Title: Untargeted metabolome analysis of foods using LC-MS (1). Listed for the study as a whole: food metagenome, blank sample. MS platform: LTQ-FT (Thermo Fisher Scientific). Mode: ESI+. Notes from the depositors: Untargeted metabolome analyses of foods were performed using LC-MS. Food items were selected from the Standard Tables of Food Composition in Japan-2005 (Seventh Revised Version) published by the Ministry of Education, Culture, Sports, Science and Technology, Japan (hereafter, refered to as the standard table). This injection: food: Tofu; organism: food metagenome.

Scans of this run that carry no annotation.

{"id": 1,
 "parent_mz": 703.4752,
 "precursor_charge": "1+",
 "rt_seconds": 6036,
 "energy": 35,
 "productMz": [335.2888, 336.3802, 351.2720, 353.2980, 391.3073, 392.3475, 407.4000, 503.5142, 563.5504, 564.4695, 577.5237, 578.4392, 589.4550, 590.5528, 603.4798, 604.4393, 619.4566, 620.6332, 655.5778, 685.6996, 686.5390, 687.2299],
 "ab": [61, 10, 5, 4, 75, 11, 8, 6, 9, 5, 14, 5, 58, 23, 100, 31, 6, 4, 3, 9, 8, 4]}

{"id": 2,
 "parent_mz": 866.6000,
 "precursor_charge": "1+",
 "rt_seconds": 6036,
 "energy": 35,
 "productMz": [407.2002, 443.3240, 477.3917, 543.6617, 551.3857, 641.5306, 661.1468, 683.7845, 698.0321, 701.6820, 744.2661, 745.1566, 767.1967, 778.3824, 781.5495, 805.3210, 807.4215, 813.3064, 821.9362, 838.7149, 848.2608, 849.1987],
 "ab": [27, 41, 29, 30, 19, 25, 19, 27, 21, 29, 23, 40, 26, 21, 51, 26, 34, 51, 29, 28, 53, 100]}

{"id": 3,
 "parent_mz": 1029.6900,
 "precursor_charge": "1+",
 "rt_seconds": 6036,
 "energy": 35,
 "productMz": [349.3255, 603.4269, 684.8273, 685.5466, 686.6478, 699.5680, 700.7526, 701.6054, 703.6739, 715.5197, 716.5853, 717.5067, 718.5236, 719.4807, 735.0302, 735.6842, 899.7427, 901.6892, 915.7115, 929.7716, 943.7720, 1011.7758],
 "ab": [7, 10, 8, 67, 9, 98, 19, 46, 100, 12, 7, 96, 8, 29, 11, 79, 6, 8, 21, 22, 24, 17]}

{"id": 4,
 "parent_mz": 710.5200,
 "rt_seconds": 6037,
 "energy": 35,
 "productMz": [293.2072, 349.1269, 351.2726, 432.6963, 521.4204, 531.1743, 543.5290, 547.5197, 557.5012, 560.6535, 561.4554, 575.6102, 625.5195, 643.4809, 657.5424, 661.4499, 664.2466, 665.4573, 675.5992, 679.2109, 692.4675, 693.6453],
 "ab": [17, 12, 12, 22, 28, 42, 30, 16, 25, 18, 96, 44, 24, 100, 32, 77, 71, 59, 37, 31, 29, 25]}

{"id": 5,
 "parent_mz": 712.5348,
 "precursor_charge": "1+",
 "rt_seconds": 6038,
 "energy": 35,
 "productMz": [269.2595, 351.3253, 367.4440, 423.2607, 445.4877, 449.2965, 463.3200, 489.2577, 505.2643, 527.5355, 529.4276, 545.4256, 561.7724, 562.4294, 563.4990, 627.5382, 645.6373, 659.5932, 662.5545, 663.5828, 677.4109, 694.7672],
 "ab": [10, 11, 4, 5, 8, 4, 53, 6, 6, 17, 4, 100, 4, 5, 15, 17, 9, 5, 5, 4, 6, 5]}

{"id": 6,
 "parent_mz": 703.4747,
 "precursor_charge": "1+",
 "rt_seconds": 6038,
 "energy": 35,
 "productMz": [335.3430, 336.3190, 351.4348, 391.3774, 392.4156, 407.3533, 475.4205, 489.4742, 503.3607, 531.5404, 563.4930, 577.5259, 578.5908, 589.4658, 590.4877, 603.4573, 604.4924, 618.8349, 619.6238, 654.7480, 685.6649, 686.5812],
 "ab": [70, 17, 11, 80, 28, 10, 6, 6, 7, 6, 7, 30, 10, 67, 14, 100, 44, 6, 9, 6, 19, 13]}

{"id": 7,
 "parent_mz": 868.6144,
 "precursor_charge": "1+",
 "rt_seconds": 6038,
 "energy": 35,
 "productMz": [521.5380, 527.3054, 541.3436, 559.3768, 560.3480, 561.6669, 575.7195, 577.4357, 644.8610, 663.6233, 683.5918, 687.7618, 697.5565, 698.6874, 699.6224, 701.2401, 721.5639, 785.5641, 811.2427, 827.6891, 836.2431, 853.0057],
 "ab": [20, 71, 24, 50, 27, 78, 20, 100, 27, 17, 19, 26, 25, 27, 61, 19, 24, 17, 44, 31, 17, 37]}

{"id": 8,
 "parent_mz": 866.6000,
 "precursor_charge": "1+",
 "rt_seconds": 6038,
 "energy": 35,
 "productMz": [457.4868, 557.4825, 575.3940, 577.2921, 585.5612, 589.6083, 641.4448, 657.0674, 669.1053, 673.5150, 698.2553, 744.9990, 745.6584, 781.5936, 799.4360, 807.4832, 809.8475, 813.6641, 821.9274, 830.8330, 848.3372, 849.4998],
 "ab": [15, 13, 14, 13, 14, 16, 19, 15, 19, 15, 14, 31, 19, 13, 18, 29, 19, 23, 14, 17, 83, 100]}

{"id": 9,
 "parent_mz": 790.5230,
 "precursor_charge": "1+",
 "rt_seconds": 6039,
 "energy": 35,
 "productMz": [477.4127, 502.2589, 522.0637, 531.4506, 563.5102, 599.3850, 613.3304, 614.3037, 631.4675, 632.3815, 649.5224, 654.5373, 655.2703, 672.3460, 690.7180, 692.4959, 736.4394, 754.3438, 759.2923, 771.6564, 772.4512, 773.5471],
 "ab": [3, 3, 4, 6, 3, 3, 4, 15, 12, 39, 5, 24, 5, 13, 3, 8, 5, 64, 5, 10, 100, 3]}

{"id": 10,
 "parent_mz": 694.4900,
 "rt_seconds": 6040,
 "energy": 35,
 "productMz": [505.5914, 522.6802, 607.3632, 609.4922, 627.3365, 645.2736, 663.4810, 675.8987, 676.6754],
 "ab": [4, 2, 3, 3, 9, 3, 100, 3, 6]}

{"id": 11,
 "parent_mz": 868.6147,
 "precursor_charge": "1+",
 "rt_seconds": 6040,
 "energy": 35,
 "productMz": [368.3997, 462.5621, 486.8133, 520.2932, 522.1681, 527.2805, 535.2408, 545.4853, 557.6063, 559.3729, 561.5571, 587.1749, 681.6082, 697.5766, 728.1622, 765.9037, 771.0889, 801.5393, 802.6000, 810.4919, 833.7244, 851.5606],
 "ab": [53, 39, 33, 34, 40, 38, 28, 31, 52, 55, 42, 55, 47, 98, 35, 28, 33, 42, 39, 100, 41, 90]}

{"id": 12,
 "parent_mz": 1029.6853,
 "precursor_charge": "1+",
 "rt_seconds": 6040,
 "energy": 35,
 "productMz": [341.2029, 420.4801, 561.3508, 593.4353, 631.9642, 685.5696, 699.5786, 701.5839, 703.5814, 717.2303, 717.8319, 719.5452, 720.7529, 735.5835, 873.6897, 887.7969, 899.8807, 901.9008, 903.0807, 915.6704, 942.0012, 1011.6940],
 "ab": [4, 4, 4, 7, 4, 51, 100, 32, 84, 56, 54, 17, 4, 42, 4, 4, 4, 4, 5, 14, 6, 4]}

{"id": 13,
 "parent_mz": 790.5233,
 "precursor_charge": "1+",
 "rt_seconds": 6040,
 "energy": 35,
 "productMz": [391.1176, 491.3227, 509.4453, 527.0712, 591.2250, 614.3854, 617.7117, 631.7852, 632.5322, 654.5563, 655.5076, 657.5593, 672.3641, 687.6317, 702.4482, 711.6356, 736.4958, 754.4154, 759.2405, 771.6468, 772.3061, 773.3329],
 "ab": [3, 5, 3, 4, 4, 16, 4, 20, 34, 48, 4, 4, 27, 3, 3, 3, 6, 93, 3, 4, 100, 7]}

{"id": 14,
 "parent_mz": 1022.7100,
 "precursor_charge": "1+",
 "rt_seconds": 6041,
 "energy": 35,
 "productMz": [322.1451, 325.1953, 327.0837, 386.3563, 511.2034, 549.4184, 625.0292, 682.7013, 692.9361, 693.7419, 696.5589, 697.6732, 753.4618, 778.2386, 883.1050, 891.3302, 896.6561, 906.8040, 936.9923, 996.7292, 1004.8357, 1005.6257],
 "ab": [42, 26, 67, 100, 32, 66, 26, 20, 30, 28, 38, 92, 62, 53, 34, 55, 65, 32, 41, 25, 70, 28]}

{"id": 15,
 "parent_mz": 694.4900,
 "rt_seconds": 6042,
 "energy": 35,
 "productMz": [607.3050, 609.5955, 626.8242, 627.5484, 645.3894, 659.4163, 663.3590, 675.7600, 676.5536],
 "ab": [7, 5, 3, 8, 2, 3, 100, 3, 3]}

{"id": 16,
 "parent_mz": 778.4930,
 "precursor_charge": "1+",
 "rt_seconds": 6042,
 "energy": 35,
 "productMz": [274.0720, 333.1801, 367.1444, 437.1539, 479.4312, 502.2111, 510.6228, 556.7487, 587.6609, 619.5637, 631.1708, 637.2712, 654.1113, 682.7843, 689.0811, 704.7853, 705.6142, 711.6534, 747.2683, 759.6394, 760.6129, 761.4173],
 "ab": [26, 14, 15, 28, 12, 16, 20, 15, 16, 12, 12, 14, 19, 16, 19, 17, 13, 13, 34, 22, 100, 50]}

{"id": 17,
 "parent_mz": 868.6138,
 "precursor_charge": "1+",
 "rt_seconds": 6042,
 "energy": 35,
 "productMz": [421.4762, 429.0231, 499.1718, 539.8691, 545.4961, 557.7894, 559.4612, 561.7074, 609.3283, 670.7138, 697.4384, 727.5135, 733.4699, 780.5594, 801.4724, 810.2519, 815.1034, 816.2686, 833.6463, 838.3708, 850.8303, 851.6518],
 "ab": [25, 25, 26, 52, 30, 69, 35, 52, 33, 41, 33, 28, 42, 29, 50, 66, 32, 28, 57, 34, 27, 100]}

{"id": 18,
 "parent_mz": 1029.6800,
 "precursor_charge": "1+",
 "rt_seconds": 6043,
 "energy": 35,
 "productMz": [527.4758, 589.6818, 603.6350, 685.5625, 687.6959, 699.5752, 701.6562, 702.7809, 703.5577, 717.5499, 719.5944, 735.5469, 873.5770, 889.7881, 901.6868, 903.6595, 915.6484, 929.6042, 943.9150, 957.7617, 969.9749, 1011.8735],
 "ab": [4, 4, 8, 40, 5, 100, 29, 5, 59, 80, 24, 81, 8, 6, 9, 8, 13, 15, 12, 5, 4, 17]}

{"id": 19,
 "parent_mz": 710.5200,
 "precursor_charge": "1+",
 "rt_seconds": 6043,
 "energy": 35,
 "productMz": [293.2760, 367.1827, 521.3541, 531.2885, 543.5193, 545.6119, 561.3720, 562.3268, 607.8651, 625.0122, 642.7148, 643.5642, 657.6234, 660.1513, 661.4860, 664.4724, 675.4891, 678.5375, 679.3140, 691.9544, 692.6723, 693.5185],
 "ab": [23, 32, 31, 14, 25, 18, 83, 9, 12, 23, 21, 100, 19, 14, 58, 43, 30, 15, 37, 26, 13, 14]}

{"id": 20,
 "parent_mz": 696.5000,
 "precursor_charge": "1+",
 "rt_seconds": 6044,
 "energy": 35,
 "productMz": [227.0969, 277.1663, 416.4176, 503.5236, 512.3725, 517.7865, 521.5668, 543.4837, 557.3314, 561.3542, 611.2420, 616.5472, 620.2838, 626.1169, 629.5506, 643.6055, 660.6859, 664.3306, 665.4103, 669.6718, 678.9838, 679.6605],
 "ab": [24, 19, 24, 24, 32, 25, 91, 22, 28, 25, 49, 48, 34, 27, 100, 22, 59, 30, 91, 22, 51, 33]}

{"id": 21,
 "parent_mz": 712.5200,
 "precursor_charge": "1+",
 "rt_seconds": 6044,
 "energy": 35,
 "productMz": [383.4103, 405.1873, 423.3770, 445.4080, 463.4379, 505.3110, 521.4645, 527.4896, 545.4494, 561.5164, 562.4684, 563.4057, 577.4539, 626.8692, 627.6546, 644.6190, 645.6146, 659.5018, 663.3306, 676.7155, 677.4064, 693.7661],
 "ab": [70, 26, 69, 19, 45, 63, 19, 20, 100, 31, 32, 29, 59, 39, 52, 45, 73, 27, 22, 18, 51, 18]}

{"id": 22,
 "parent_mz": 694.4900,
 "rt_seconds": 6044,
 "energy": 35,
 "productMz": [607.2787, 609.4409, 626.8806, 627.5305, 641.3965, 644.4929, 645.4591, 663.3300, 675.6716],
 "ab": [6, 3, 5, 8, 3, 2, 2, 100, 3]}

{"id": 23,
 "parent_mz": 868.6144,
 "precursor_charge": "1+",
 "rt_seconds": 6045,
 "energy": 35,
 "productMz": [403.4547, 491.4874, 507.2244, 551.3132, 557.7587, 559.4930, 683.3485, 684.6547, 695.7082, 698.3675, 708.1899, 713.7072, 716.7551, 736.9230, 760.8083, 766.5471, 798.8228, 810.8165, 832.7440, 833.4976, 834.7314, 851.3504],
 "ab": [76, 24, 50, 32, 47, 48, 53, 36, 34, 100, 31, 25, 62, 34, 26, 28, 74, 46, 39, 39, 34, 49]}

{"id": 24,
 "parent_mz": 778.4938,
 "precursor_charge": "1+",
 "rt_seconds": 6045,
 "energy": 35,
 "productMz": [340.2506, 437.4786, 465.7130, 486.6867, 590.5368, 592.6697, 597.5344, 603.5685, 619.4858, 642.7473, 658.8962, 683.4834, 717.6532, 722.9651, 725.5369, 729.7980, 734.3071, 741.9504, 742.7977, 743.7689, 747.3538, 760.8644],
 "ab": [30, 8, 9, 7, 11, 21, 10, 18, 26, 10, 11, 8, 25, 10, 9, 60, 7, 15, 33, 15, 18, 100]}

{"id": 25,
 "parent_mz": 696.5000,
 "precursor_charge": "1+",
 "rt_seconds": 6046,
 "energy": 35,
 "productMz": [369.1851, 405.3390, 521.3627, 531.3463, 543.4844, 545.7478, 561.5591, 562.5223, 565.5453, 611.6624, 628.3699, 629.4860, 643.5089, 647.2570, 661.4429, 663.8369, 664.4413, 665.5045, 668.3256, 677.7208, 678.8795, 679.4916],
 "ab": [10, 8, 29, 7, 17, 7, 42, 8, 9, 10, 16, 21, 40, 22, 77, 18, 80, 100, 6, 8, 17, 11]}

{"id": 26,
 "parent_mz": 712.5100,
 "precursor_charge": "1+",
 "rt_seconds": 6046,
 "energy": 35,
 "productMz": [383.4590, 405.3301, 423.4861, 489.3145, 505.3475, 521.4849, 522.5745, 532.4146, 544.8577, 545.5234, 562.5656, 577.5212, 609.7406, 627.5891, 644.5283, 645.5192, 659.0509, 659.6533, 663.4528, 677.1827, 678.0113, 694.4188],
 "ab": [59, 34, 60, 14, 100, 29, 13, 13, 19, 37, 30, 43, 15, 59, 26, 63, 14, 22, 29, 34, 19, 28]}

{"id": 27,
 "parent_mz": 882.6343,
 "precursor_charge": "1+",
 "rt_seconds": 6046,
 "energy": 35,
 "productMz": [293.0049, 399.6648, 503.5125, 505.2424, 521.3795, 545.2857, 561.6194, 643.6381, 649.2953, 675.5745, 677.5845, 679.6065, 693.3801, 697.7386, 715.1377, 715.7625, 729.5513, 779.3813, 797.5248, 815.4908, 833.2482, 865.5040],
 "ab": [18, 10, 23, 10, 77, 9, 15, 17, 11, 37, 23, 10, 22, 15, 34, 13, 18, 9, 66, 100, 12, 19]}

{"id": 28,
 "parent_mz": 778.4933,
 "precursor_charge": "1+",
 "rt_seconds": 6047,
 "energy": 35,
 "productMz": [297.1865, 469.2406, 507.8513, 521.6695, 548.7422, 552.2499, 571.5635, 578.8361, 632.2558, 656.0849, 657.4511, 677.3373, 682.5576, 694.9310, 709.4274, 715.7667, 729.6183, 741.7738, 742.7935, 747.0617, 760.4683, 761.3924],
 "ab": [18, 29, 35, 23, 18, 36, 18, 27, 20, 28, 24, 18, 32, 18, 18, 25, 33, 30, 25, 27, 60, 100]}

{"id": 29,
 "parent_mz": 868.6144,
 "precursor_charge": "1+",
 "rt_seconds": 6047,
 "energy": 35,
 "productMz": [268.2842, 332.9899, 527.3768, 543.5129, 545.4138, 559.5139, 560.5319, 561.6532, 575.6420, 577.3298, 683.6052, 684.5167, 699.6220, 764.4454, 768.7032, 769.6899, 772.8256, 811.4534, 816.3482, 834.5488, 852.5815, 853.6984],
 "ab": [25, 17, 19, 36, 18, 36, 22, 23, 27, 100, 27, 22, 20, 26, 38, 17, 17, 76, 18, 19, 97, 83]}

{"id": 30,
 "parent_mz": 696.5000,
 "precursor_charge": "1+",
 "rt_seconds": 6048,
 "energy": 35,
 "productMz": [347.3334, 367.1579, 507.2088, 521.3628, 543.5253, 560.8795, 561.5190, 563.3533, 608.1708, 611.6263, 625.1666, 628.4698, 629.3935, 643.4944, 646.2275, 647.4348, 661.2897, 663.9082, 664.5204, 665.4509, 678.6216, 679.5833],
 "ab": [11, 9, 15, 45, 39, 9, 54, 10, 16, 14, 8, 33, 20, 54, 12, 11, 74, 31, 100, 91, 35, 27]}

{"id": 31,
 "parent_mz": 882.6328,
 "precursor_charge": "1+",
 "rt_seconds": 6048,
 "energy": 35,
 "productMz": [293.3271, 495.4742, 503.1849, 505.0179, 521.3785, 537.4935, 561.6055, 573.5706, 643.3201, 675.4345, 681.6672, 691.4030, 693.1851, 697.5959, 715.5374, 733.2433, 797.7460, 815.5424, 829.4437, 844.5629, 864.4857, 865.5512],
 "ab": [16, 12, 32, 32, 100, 11, 14, 10, 26, 32, 14, 16, 21, 33, 84, 19, 86, 43, 10, 12, 20, 11]}

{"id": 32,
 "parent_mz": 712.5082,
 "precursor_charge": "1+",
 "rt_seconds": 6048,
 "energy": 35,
 "productMz": [383.3600, 405.3939, 423.4583, 431.4240, 505.4286, 522.4705, 527.5004, 544.9809, 545.6025, 562.4891, 563.5245, 577.5138, 627.4719, 641.4803, 644.4526, 645.5551, 659.3000, 663.4995, 676.6375, 677.3760, 693.5104, 694.6004],
 "ab": [65, 19, 64, 15, 71, 22, 18, 20, 44, 47, 38, 40, 58, 17, 38, 100, 55, 23, 17, 52, 18, 32]}

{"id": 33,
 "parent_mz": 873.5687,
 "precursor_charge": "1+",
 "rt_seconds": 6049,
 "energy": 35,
 "productMz": [335.4049, 351.3825, 353.3745, 543.4253, 544.2761, 545.4825, 561.3986, 562.4892, 563.5245, 577.4376, 578.6467, 579.3414, 685.4929, 686.5538, 700.6507, 701.6439, 702.5943, 715.5264, 759.6057, 773.6089, 854.5620, 855.5610],
 "ab": [7, 10, 13, 96, 6, 10, 28, 12, 48, 6, 8, 68, 80, 9, 15, 100, 10, 12, 7, 14, 13, 35]}

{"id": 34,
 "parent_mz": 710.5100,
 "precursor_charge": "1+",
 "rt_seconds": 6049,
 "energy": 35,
 "productMz": [293.2784, 367.2053, 507.3841, 521.3096, 543.4656, 561.5201, 575.4203, 625.6863, 642.5658, 643.4744, 657.5485, 660.3878, 661.0134, 661.6224, 664.5497, 665.5317, 675.6463, 678.9514, 679.5838, 691.6926, 692.6717, 693.5443],
 "ab": [37, 22, 15, 35, 36, 100, 16, 23, 17, 94, 29, 14, 12, 36, 29, 12, 36, 18, 13, 14, 33, 22]}

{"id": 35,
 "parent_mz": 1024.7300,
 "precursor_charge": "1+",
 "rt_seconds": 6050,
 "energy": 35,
 "productMz": [489.5255, 591.3795, 664.4381, 682.4072, 693.7719, 695.4836, 697.5464, 700.6382, 711.7278, 713.5792, 714.7939, 715.7933, 716.6606, 731.6840, 858.5369, 869.9714, 899.1873, 913.6906, 926.5482, 936.4315, 1007.1047, 1007.7201],
 "ab": [28, 39, 44, 25, 55, 59, 100, 25, 42, 54, 69, 27, 27, 35, 36, 33, 36, 24, 26, 51, 63, 42]}

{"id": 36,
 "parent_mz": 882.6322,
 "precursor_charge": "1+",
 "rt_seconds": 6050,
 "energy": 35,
 "productMz": [423.2868, 503.4405, 505.3705, 519.4249, 521.3547, 545.5086, 561.3492, 643.5320, 645.5916, 657.0856, 661.4224, 675.5753, 692.8615, 693.5280, 697.3953, 715.5260, 733.4695, 779.7651, 797.7443, 815.3775, 847.5082, 864.2111],
 "ab": [11, 19, 19, 14, 67, 13, 13, 13, 11, 11, 17, 29, 22, 12, 16, 100, 17, 17, 77, 76, 11, 22]}

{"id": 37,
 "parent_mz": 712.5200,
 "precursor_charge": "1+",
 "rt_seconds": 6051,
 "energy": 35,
 "productMz": [351.4319, 367.2422, 383.3384, 405.2487, 423.4039, 505.4390, 522.3719, 527.4097, 543.7824, 545.2805, 562.5047, 563.6265, 577.3851, 627.5766, 644.0513, 644.8128, 645.5278, 659.3361, 662.5384, 663.3799, 677.4556, 694.5078],
 "ab": [21, 22, 100, 49, 80, 74, 27, 21, 20, 76, 91, 27, 90, 84, 31, 79, 89, 41, 28, 53, 40, 53]}

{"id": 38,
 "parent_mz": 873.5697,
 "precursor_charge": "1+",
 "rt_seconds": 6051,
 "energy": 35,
 "productMz": [317.3140, 353.2422, 527.5746, 528.4708, 543.4010, 545.5115, 561.5080, 562.5073, 563.5745, 578.4807, 579.5302, 685.4152, 686.5756, 701.5181, 702.4536, 715.5798, 755.5717, 773.7033, 827.6116, 837.5052, 855.0874, 855.7290],
 "ab": [8, 8, 4, 4, 75, 4, 27, 6, 49, 4, 46, 100, 15, 98, 5, 9, 8, 4, 4, 7, 7, 25]}

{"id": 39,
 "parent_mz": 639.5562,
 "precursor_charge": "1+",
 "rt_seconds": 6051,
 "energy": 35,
 "productMz": [204.9996, 311.2406, 319.2632, 341.3283, 365.3301, 369.2800, 371.2933, 373.3826, 387.3483, 389.3410, 402.9644, 406.8710, 425.2540, 558.6140, 565.5463, 583.3599, 603.3724, 604.4465, 608.6402, 611.5859, 621.4667, 622.4465],
 "ab": [4, 6, 4, 5, 3, 6, 24, 7, 7, 42, 3, 11, 5, 3, 4, 3, 6, 3, 3, 31, 100, 4]}

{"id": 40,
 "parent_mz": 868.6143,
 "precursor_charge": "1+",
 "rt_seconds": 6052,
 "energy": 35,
 "productMz": [519.3428, 529.5853, 542.7261, 557.5536, 561.6528, 695.4799, 697.6309, 715.6271, 724.2975, 732.2531, 733.1254, 761.1873, 765.6199, 783.7820, 797.9399, 809.5974, 813.5617, 815.4339, 825.8135, 832.6988, 849.8045, 850.5969],
 "ab": [18, 19, 16, 16, 21, 24, 20, 37, 16, 22, 19, 15, 23, 35, 66, 100, 38, 72, 20, 49, 23, 51]}

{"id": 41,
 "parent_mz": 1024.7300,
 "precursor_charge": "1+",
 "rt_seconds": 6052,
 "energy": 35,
 "productMz": [463.3905, 581.8458, 625.6846, 645.5708, 681.5450, 694.4177, 695.4081, 698.5081, 699.4851, 713.6669, 715.5955, 717.6259, 778.2934, 863.8440, 871.6326, 886.6410, 898.4170, 914.7590, 939.6185, 943.7421, 967.6606, 1006.9607],
 "ab": [39, 21, 32, 100, 73, 46, 40, 72, 35, 15, 77, 33, 22, 18, 39, 26, 32, 72, 22, 19, 16, 94]}

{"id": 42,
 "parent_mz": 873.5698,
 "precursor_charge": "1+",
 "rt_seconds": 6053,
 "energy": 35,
 "productMz": [317.2232, 335.3046, 353.3950, 542.8436, 543.5118, 544.4597, 545.4539, 561.3882, 562.4128, 563.4329, 577.3755, 578.6682, 579.5251, 684.6282, 685.5662, 699.8015, 701.5244, 702.6791, 715.4125, 755.4737, 773.6872, 855.7383],
 "ab": [7, 8, 13, 12, 54, 6, 11, 30, 6, 64, 5, 7, 52, 6, 70, 6, 100, 6, 5, 5, 11, 22]}

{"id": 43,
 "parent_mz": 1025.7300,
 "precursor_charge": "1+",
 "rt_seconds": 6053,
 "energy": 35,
 "productMz": [363.2893, 367.4160, 552.2523, 562.5742, 599.2010, 659.6184, 681.6990, 683.7288, 697.6973, 698.3583, 699.6134, 700.6583, 713.3491, 715.5854, 717.7518, 731.6100, 830.2362, 911.6748, 939.6160, 951.4026, 969.4988, 1007.6630],
 "ab": [7, 11, 8, 11, 11, 11, 32, 15, 43, 11, 100, 14, 40, 92, 27, 20, 16, 8, 42, 11, 9, 46]}

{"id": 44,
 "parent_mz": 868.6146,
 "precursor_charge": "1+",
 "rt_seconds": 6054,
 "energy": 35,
 "productMz": [466.1642, 479.4260, 505.4236, 540.9501, 543.5767, 545.5986, 558.4056, 673.7497, 675.2303, 685.5869, 693.0407, 697.6002, 701.6080, 715.7120, 783.8096, 797.6392, 809.4901, 814.0123, 815.2393, 819.5390, 840.5490, 850.4593],
 "ab": [20, 19, 39, 20, 24, 46, 21, 30, 26, 44, 20, 39, 20, 20, 19, 67, 100, 22, 74, 32, 22, 64]}

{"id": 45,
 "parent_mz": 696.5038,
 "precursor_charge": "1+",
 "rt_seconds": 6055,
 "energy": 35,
 "productMz": [333.1469, 385.3322, 389.3660, 405.3007, 431.4792, 441.3747, 519.5327, 549.1430, 563.3120, 571.7148, 599.5231, 600.7305, 611.5862, 612.8055, 627.5637, 629.5997, 631.5757, 645.4365, 649.2479, 663.3375, 679.8865, 681.5377],
 "ab": [19, 31, 47, 19, 23, 21, 26, 32, 35, 32, 28, 26, 20, 27, 38, 28, 51, 100, 25, 26, 25, 45]}

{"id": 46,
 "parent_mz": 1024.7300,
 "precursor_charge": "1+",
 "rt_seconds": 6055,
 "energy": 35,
 "productMz": [427.1553, 530.5144, 543.5327, 575.8040, 581.5098, 614.8027, 621.8356, 673.0150, 682.9052, 695.1019, 698.6148, 712.5991, 715.7134, 731.4968, 840.3801, 867.4213, 890.2365, 896.8390, 911.5988, 979.9623, 988.3060, 1007.4320],
 "ab": [20, 22, 20, 44, 27, 32, 29, 38, 21, 98, 18, 42, 97, 32, 86, 52, 25, 61, 71, 30, 25, 100]}

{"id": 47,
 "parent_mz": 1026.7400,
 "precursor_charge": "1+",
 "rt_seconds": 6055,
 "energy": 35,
 "productMz": [424.3641, 572.4225, 591.5067, 596.6703, 599.5738, 682.6307, 683.6923, 685.7682, 698.5719, 699.5404, 700.5166, 702.5449, 715.3834, 716.5284, 717.5847, 732.5161, 742.4526, 893.3478, 941.0204, 956.3405, 980.3752, 990.9652],
 "ab": [31, 28, 44, 30, 24, 24, 90, 62, 18, 100, 88, 24, 58, 93, 51, 33, 63, 53, 35, 54, 19, 71]}

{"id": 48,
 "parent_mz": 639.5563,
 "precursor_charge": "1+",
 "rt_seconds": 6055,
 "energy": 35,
 "productMz": [187.0161, 218.9345, 369.3329, 371.2972, 373.0233, 387.1597, 389.3860, 404.9373, 406.8796, 459.2794, 551.6374, 555.8066, 576.0771, 579.1767, 583.3989, 590.3155, 594.8799, 603.5211, 608.2425, 611.7068, 621.4924, 622.3929],
 "ab": [5, 4, 12, 24, 5, 8, 31, 3, 21, 4, 4, 3, 3, 4, 18, 4, 3, 11, 4, 43, 100, 8]}

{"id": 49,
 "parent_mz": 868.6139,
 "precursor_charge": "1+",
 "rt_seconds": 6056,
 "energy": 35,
 "productMz": [465.7190, 521.5007, 563.7977, 603.0193, 613.4566, 614.3604, 659.4432, 683.3444, 692.5733, 696.7585, 697.4244, 715.4250, 733.4869, 782.4359, 797.3478, 806.0139, 809.2715, 815.0406, 831.5032, 832.3671, 836.0358, 850.3725],
 "ab": [34, 62, 39, 36, 39, 39, 44, 29, 59, 31, 80, 80, 37, 40, 39, 66, 98, 80, 34, 42, 29, 100]}

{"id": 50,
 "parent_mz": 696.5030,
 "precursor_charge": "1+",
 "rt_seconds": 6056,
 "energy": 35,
 "productMz": [368.0380, 373.3004, 405.2224, 469.8057, 486.0825, 488.6511, 509.1765, 563.5888, 584.5200, 585.7220, 591.5613, 611.5328, 617.4912, 625.3690, 631.7874, 638.2818, 645.3862, 649.3205, 662.7037, 663.6470, 675.6917, 680.6686],
 "ab": [49, 35, 54, 36, 70, 35, 42, 74, 63, 38, 44, 50, 45, 35, 71, 52, 43, 44, 39, 65, 100, 78]}

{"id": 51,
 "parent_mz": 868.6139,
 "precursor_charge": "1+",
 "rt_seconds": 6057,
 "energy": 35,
 "productMz": [368.9062, 395.3543, 435.6533, 503.3780, 561.3772, 574.3688, 659.6363, 683.6855, 685.6422, 693.8325, 695.0955, 698.5495, 699.6496, 716.6390, 746.5573, 759.7298, 771.6061, 772.3205, 810.8893, 817.4846, 852.2318, 853.4716],
 "ab": [26, 17, 34, 45, 27, 13, 16, 14, 42, 18, 71, 52, 100, 12, 20, 45, 12, 18, 22, 18, 34, 25]}

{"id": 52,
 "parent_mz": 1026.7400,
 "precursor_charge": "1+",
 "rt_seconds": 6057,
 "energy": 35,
 "productMz": [510.3726, 543.7102, 573.2335, 678.5795, 682.6838, 683.6400, 697.2582, 698.4807, 699.4972, 700.4608, 714.5593, 716.0271, 719.5624, 731.5587, 732.2229, 883.8330, 892.8600, 902.6326, 905.5005, 941.6184, 1007.9359, 1008.6943],
 "ab": [5, 13, 17, 33, 38, 7, 6, 18, 10, 100, 12, 57, 6, 12, 20, 7, 11, 7, 7, 17, 26, 12]}

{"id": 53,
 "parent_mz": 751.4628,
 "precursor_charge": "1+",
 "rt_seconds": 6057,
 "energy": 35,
 "productMz": [373.1845, 408.7346, 411.3258, 421.6942, 430.1317, 531.5115, 563.5510, 590.7908, 597.9805, 609.9938, 610.6295, 615.3989, 619.5479, 620.4096, 657.3349, 664.4341, 666.8782, 693.4720, 702.6224, 707.7293, 732.3348, 733.4921],
 "ab": [34, 53, 40, 50, 78, 44, 69, 46, 69, 36, 73, 46, 56, 73, 100, 73, 36, 90, 62, 92, 55, 85]}

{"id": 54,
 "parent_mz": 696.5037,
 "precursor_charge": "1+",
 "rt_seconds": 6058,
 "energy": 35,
 "productMz": [365.3591, 385.2053, 405.4329, 464.7817, 519.5099, 523.4541, 526.4052, 545.6481, 553.2896, 562.6088, 563.5661, 570.4079, 575.5230, 600.7917, 613.6927, 645.5665, 655.1801, 663.3986, 671.9077, 679.9215, 680.6949, 681.5049],
 "ab": [20, 31, 25, 29, 36, 70, 35, 26, 21, 36, 29, 29, 57, 33, 21, 100, 24, 60, 27, 25, 62, 37]}

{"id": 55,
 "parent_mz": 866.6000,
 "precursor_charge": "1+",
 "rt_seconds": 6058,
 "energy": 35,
 "productMz": [280.8788, 321.3251, 425.5004, 521.4576, 545.3698, 565.6514, 597.3488, 641.4018, 659.6344, 677.7104, 681.9797, 699.3979, 701.4334, 703.5017, 713.6436, 717.7045, 731.6317, 781.3508, 799.4734, 837.8992, 848.5913, 849.5543],
 "ab": [14, 27, 40, 16, 34, 15, 35, 16, 21, 34, 15, 20, 27, 14, 25, 18, 45, 42, 24, 24, 78, 100]}

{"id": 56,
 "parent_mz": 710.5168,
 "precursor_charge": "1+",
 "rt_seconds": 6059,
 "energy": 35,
 "productMz": [351.1976, 383.4069, 423.2760, 505.4247, 521.4713, 527.3398, 545.5098, 562.6013, 577.4347, 595.1224, 626.4871, 627.5752, 641.5089, 644.0869, 644.8967, 645.6368, 659.6785, 662.9437, 663.6055, 681.2565, 694.5968, 695.5027],
 "ab": [15, 56, 100, 73, 12, 23, 66, 25, 23, 15, 17, 70, 17, 14, 29, 80, 44, 13, 33, 21, 17, 17]}

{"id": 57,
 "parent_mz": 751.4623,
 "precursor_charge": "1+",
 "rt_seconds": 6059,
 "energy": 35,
 "productMz": [214.9685, 369.3422, 413.8166, 452.9011, 503.2152, 516.9120, 536.4833, 606.3193, 609.1214, 617.2833, 620.8833, 625.7307, 642.2958, 644.7932, 663.3510, 664.2508, 675.3047, 683.6429, 688.7484, 705.2379, 733.2342],
 "ab": [10, 45, 12, 29, 51, 22, 17, 17, 16, 27, 21, 20, 20, 23, 92, 67, 24, 68, 18, 34, 100]}

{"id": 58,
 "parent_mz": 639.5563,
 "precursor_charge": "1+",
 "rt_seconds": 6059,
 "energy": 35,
 "productMz": [243.0868, 245.0923, 331.0160, 353.2206, 369.3545, 371.1936, 373.3359, 383.3856, 389.2669, 398.4054, 406.4802, 407.2125, 429.8776, 439.7682, 484.1975, 565.6159, 571.2597, 582.5493, 583.3870, 603.3284, 611.5743, 621.5195],
 "ab": [4, 3, 6, 3, 6, 7, 4, 3, 27, 3, 11, 7, 3, 5, 3, 3, 3, 6, 24, 3, 23, 100]}

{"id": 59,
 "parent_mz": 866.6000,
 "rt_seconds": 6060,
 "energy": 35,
 "productMz": [326.2256, 415.3222, 543.5082, 547.3545, 557.5750, 595.3668, 610.4182, 613.3761, 642.2466, 657.4229, 697.4260, 719.5995, 731.4777, 745.1884, 761.9980, 779.1741, 780.3851, 781.7048, 820.3177, 847.8831, 848.6323, 849.4501],
 "ab": [16, 16, 40, 25, 34, 39, 25, 16, 23, 16, 16, 23, 15, 23, 18, 39, 16, 40, 36, 34, 47, 100]}

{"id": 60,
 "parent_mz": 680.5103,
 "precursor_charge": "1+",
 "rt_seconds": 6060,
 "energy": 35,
 "productMz": [373.2956, 389.4341, 397.7039, 417.3588, 507.1240, 522.2680, 533.3146, 539.4401, 553.2078, 557.8387, 569.4233, 571.4594, 599.6480, 606.5090, 611.5616, 613.0474, 618.1790, 627.2733, 644.4356, 645.3876, 662.1407, 662.9965],
 "ab": [25, 29, 31, 21, 29, 24, 21, 60, 22, 30, 52, 22, 42, 41, 20, 39, 32, 77, 40, 41, 100, 40]}
